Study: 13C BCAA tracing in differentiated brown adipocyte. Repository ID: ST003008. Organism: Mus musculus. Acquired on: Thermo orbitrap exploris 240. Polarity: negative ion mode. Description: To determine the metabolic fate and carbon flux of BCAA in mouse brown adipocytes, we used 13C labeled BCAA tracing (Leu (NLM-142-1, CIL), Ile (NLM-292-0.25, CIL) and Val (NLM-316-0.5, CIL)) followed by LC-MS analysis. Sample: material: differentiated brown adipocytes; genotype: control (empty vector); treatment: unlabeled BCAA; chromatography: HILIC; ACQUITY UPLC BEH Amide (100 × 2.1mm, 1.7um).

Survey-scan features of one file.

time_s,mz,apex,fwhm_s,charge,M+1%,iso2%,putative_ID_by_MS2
36,774.434,1.6e6,3,1,46,-,
36,497.077,1.5e6,3,-,-,-,
36,750.390,1.3e6,3,1,51,32,
37,313.079,9.3e6,3,-,-,-,
37,205.160,3.1e6,3,-,-,-,
37,267.139,2.8e6,3,-,-,-,
37,423.058,2.3e6,3,-,-,-,
37,486.054,2.2e6,3,-,-,-,
37,253.039,2.1e6,3,-,-,-,
37,189.056,1.6e6,3,-,-,-,
37,314.078,1.6e6,3,-,-,-,
37,373.045,1.3e6,3,-,-,-,
37,315.076,1.3e6,3,-,-,-,
38,170.985,1.2e8,4,1,8,33,
38,434.266,3.2e7,3,1,22,-,
38,239.060,2.8e7,4,1,6,10,
38,374.245,2.0e7,3,1,22,-,
38,437.240,1.7e7,3,1,21,-,
38,112.988,7.3e6,6,1,4,1,C4HO4-
38,223.028,5.6e6,4,1,6,9,
38,240.059,4.3e6,4,1,8,-,
38,355.227,3.0e6,4,-,-,-,C23H31O3-
38,211.134,2.4e6,4,-,-,-,C12H19O3-
38,266.120,1.3e6,4,-,-,-,
38,359.047,1.3e6,3,-,-,-,
38,221.155,1.2e6,4,-,-,-,
39,158.061,7.3e6,3,1,9,-,Indole-3-acetaldehyde; C10H9NO [M-H]-
39,410.221,4.0e6,3,-,-,-,
39,481.202,2.0e6,3,-,-,-,
40,415.306,1.1e7,4,-,-,-,
40,259.112,3.1e6,4,2,24,-,
40,374.262,1.6e6,5,-,-,-,
40,82.954,1.5e6,4,-,-,-,
41,246.008,5.5e6,4,1,8,4,C8H8NO6S-
41,146.966,3.6e6,7,-,-,-,
42,473.218,5.5e7,3,1,29,-,
42,165.041,1.1e7,3,-,-,-,
42,239.129,1.0e7,3,-,-,-,C13H19O4-
42,151.040,5.4e6,3,-,-,-,
42,225.062,4.6e6,4,-,-,-,
42,119.976,4.2e6,5,1,2,4,C2H2NO3S-
42,195.139,1.3e6,3,-,-,-,
43,171.139,3.3e7,3,1,11,-,
43,185.155,4.2e6,3,-,-,-,
43,121.030,4.0e6,3,-,-,-,
43,135.045,2.7e6,3,-,-,-,
43,255.233,8.1e7,3,1,18,-,
43,283.264,2.8e7,3,1,19,-,C18H35O2-
43,153.982,1.6e7,3,1,2,4,
43,281.249,1.4e7,3,1,18,-,
43,227.202,9.9e6,3,-,-,-,
43,199.170,6.8e6,3,-,-,-,
43,253.217,6.0e6,4,-,-,-,C16H29O2-
43,490.302,4.7e6,3,-,-,-,
43,351.220,4.2e6,3,1,12,-,
43,241.217,3.0e6,3,-,-,-,
43,137.024,1.9e6,3,-,-,-,
43,110.976,1.9e6,4,-,-,-,
43,337.236,1.7e6,3,-,-,-,
43,297.244,1.7e6,5,-,-,-,
43,213.186,1.6e6,3,-,-,-,
43,379.252,1.4e6,3,-,-,-,
43,80.965,1.4e6,3,-,-,-,
43,269.249,1.3e6,3,-,-,-,
44,293.176,4.2e6,5,-,-,-,
44,141.017,3.5e6,21,1,3,-,
44,217.003,1.2e6,4,-,-,-,
45,182.046,1.2e7,4,1,8,-,
45,209.949,1.9e6,3,-,-,-,
45,244.897,1.5e6,2,-,-,-,
45,231.944,1.5e6,4,-,-,-,
45,356.171,1.4e6,4,1,16,-,
47,157.123,9.7e6,5,1,10,-,
48,204.981,9.3e6,7,1,6,4,C6H5O6S-
48,129.056,8.7e6,2,-,-,-,
48,163.040,1.9e6,4,1,11,-,
48,202.967,6.5e6,9,1,8,65,C8H5Cl2O2-
50,112.988,5.0e6,8,-,-,-,C4HO4-
52,130.059,1.0e7,3,-,-,-,
54,211.059,2.5e6,12,1,9,-,
55,112.988,5.1e6,7,1,5,-,C4HO4-
55,119.976,1.7e6,17,-,-,-,C2H2NO3S-
55,199.171,1.4e6,3,1,11,-,
56,129.056,2.9e8,6,1,0,1,
56,146.966,3.0e6,9,-,-,-,
56,115.004,1.5e6,6,-,-,-,C4H3O4-
57,130.059,2.0e7,11,1,3,-,
57,112.988,4.7e6,5,-,-,-,C4HO4-
57,143.108,2.6e6,5,1,8,-,
57,214.033,2.2e6,10,1,6,-,
58,122.976,5.3e6,4,-,-,-,C2H3O4S-
58,281.101,4.1e6,9,1,13,-,
58,129.053,2.9e6,5,1,6,18,
59,112.986,1.5e6,9,-,-,-,
60,129.056,2.9e8,7,1,0,1,C6H9O3-
60,157.123,4.8e6,7,1,9,-,C9H17O2-
61,340.996,1.8e6,8,1,16,71,
62,144.962,7.9e6,4,-,-,-,
62,146.959,4.8e6,4,-,-,-,
63,202.072,1.4e6,17,-,-,-,
63,155.002,1.4e6,17,-,-,-,
65,112.988,3.8e6,10,1,4,-,
66,122.976,1.4e7,4,-,-,-,C2H3O4S-
66,144.962,1.2e7,3,-,-,-,
66,112.986,1.7e6,8,1,9,-,
67,202.073,1.6e6,11,-,-,-,
67,188.946,1.2e6,6,-,-,-,
67,192.946,1.9e7,12,1,8,-,
67,353.049,1.0e7,10,1,21,4,
67,146.959,9.0e6,6,1,8,16,
67,402.889,3.2e6,11,1,16,54,
67,378.910,2.3e6,10,1,16,-,
68,188.952,1.8e8,11,1,8,66,C7H3Cl2O2-
68,380.907,3.0e6,10,1,15,50,
68,273.929,1.6e6,15,-,-,-,
68,115.040,1.6e6,5,-,-,-,C5H7O3-
69,202.079,2.2e8,52,1,14,-,
69,80.917,3.1e6,3,-,-,-,
69,400.892,2.6e6,12,-,-,-,
69,270.955,1.3e6,16,-,-,-,
71,78.919,1.1e7,5,-,-,-,
71,188.957,1.2e6,13,-,-,-,
72,115.040,3.5e7,3,-,-,-,C5H7O3-
72,80.917,1.3e7,4,-,-,-,
72,78.919,1.2e7,3,-,-,-,
72,235.082,1.8e6,10,1,9,6,C9H15O7-
72,202.085,1.8e6,49,-,-,-,
73,249.113,1.3e6,17,1,15,-,C14H17O4-
73,129.053,1.2e6,8,-,-,-,
74,115.040,9.2e7,4,1,5,-,C5H7O3-
74,80.917,7.1e6,7,-,-,-,
74,112.988,3.0e6,10,1,5,-,
75,202.083,2.4e6,8,1,21,-,
75,202.086,1.3e6,5,-,-,-,
76,293.176,1.2e6,10,1,26,-,C17H25O4-
77,115.040,9.6e7,7,1,6,-,C5H7O3-
80,122.976,2.4e7,5,1,2,5,C2H3O4S-
80,276.145,3.5e6,13,1,15,-,
80,202.967,2.7e6,11,-,-,-,C8H5Cl2O2-
80,129.056,1.9e8,3,1,0,-,C6H9O3-
80,116.044,4.6e6,8,-,-,-,
80,146.966,2.8e6,23,-,-,-,
80,281.101,1.2e6,11,1,13,-,
81,130.059,1.2e7,16,1,3,-,
81,202.073,1.3e6,24,-,-,-,
82,122.976,2.6e7,7,-,-,-,C2H3O4S-
82,112.988,2.8e6,6,-,-,-,
82,129.059,1.4e6,6,1,16,27,
84,129.056,1.9e8,6,1,0,-,C6H9O3-
84,140.986,1.2e6,19,-,-,-,C2H5O5S-
85,223.082,6.9e6,10,1,9,-,C8H15O7-
87,122.976,2.3e7,5,-,-,-,C2H3O4S-
87,188.956,1.6e6,17,-,-,-,
88,115.040,1.0e8,10,-,-,-,C5H7O3-
88,202.967,2.8e6,6,1,8,68,C8H5Cl2O2-
89,207.953,1.8e6,19,-,-,-,
90,144.962,8.1e6,8,-,-,-,
90,146.959,5.0e6,8,-,-,-,
90,182.013,1.6e6,3,-,-,-,
91,116.043,5.7e6,8,1,13,-,
91,101.061,2.2e6,7,-,-,-,
92,380.907,1.4e6,17,1,17,-,
93,115.040,1.0e8,8,1,0,1,C5H7O3-
93,182.013,1.9e6,10,1,4,4,
94,203.082,2.2e7,13,-,-,-,
94,116.043,5.7e6,11,-,-,-,
94,144.962,8.2e6,3,-,-,-,
94,207.953,1.6e6,23,-,-,-,
99,122.976,2.0e7,4,-,-,-,
99,170.997,6.6e6,9,1,5,4,C3H7O6S-
99,146.959,5.5e6,10,1,7,-,
100,202.073,1.2e6,10,-,-,-,
101,115.040,1.0e8,7,-,-,-,C5H7O3-
101,191.952,5.7e6,21,1,5,-,
101,188.952,1.1e8,21,1,8,1,C7H3Cl2O2-
101,144.962,8.7e6,8,-,-,-,
101,402.889,2.3e6,18,1,15,-,
101,400.892,1.7e6,19,1,16,-,
102,122.976,2.2e7,15,-,-,-,C2H3O4S-
107,122.976,1.7e7,4,-,-,-,C2H3O4S-
109,165.056,2.5e6,7,-,-,-,
109,87.045,2.1e6,4,1,4,-,
111,155.002,1.7e6,33,-,-,-,C3H7O5S-
116,304.079,4.1e6,9,1,11,2,
117,168.067,2.2e6,3,-,-,-,pyridoxine; C8H11NO3 [M-H]-
117,155.002,1.9e6,4,-,-,-,C3H7O5S-
118,165.056,6.8e6,8,1,9,1,C9H9O3-
118,277.060,4.9e6,6,1,11,32,
118,141.017,2.5e6,42,1,4,-,
118,179.035,1.8e6,3,-,-,-,C9H7O4-
119,193.072,1.2e6,7,1,10,-,C7H13O6-
120,172.958,1.0e7,3,-,-,-,
120,166.051,4.4e6,23,-,-,-,Pyridoxal; C8H9NO3 [M-H]-
120,232.925,3.6e6,16,-,-,-,
121,241.083,1.9e7,7,1,11,1,
121,122.976,1.9e7,17,-,-,-,C2H3O4S-
121,301.104,1.2e7,7,1,13,1,C12H17N2O7-
121,151.007,3.0e6,3,-,-,-,C4H7O4S-
121,210.974,2.9e6,14,1,4,6,
121,283.264,1.7e6,17,-,-,-,C18H35O2-
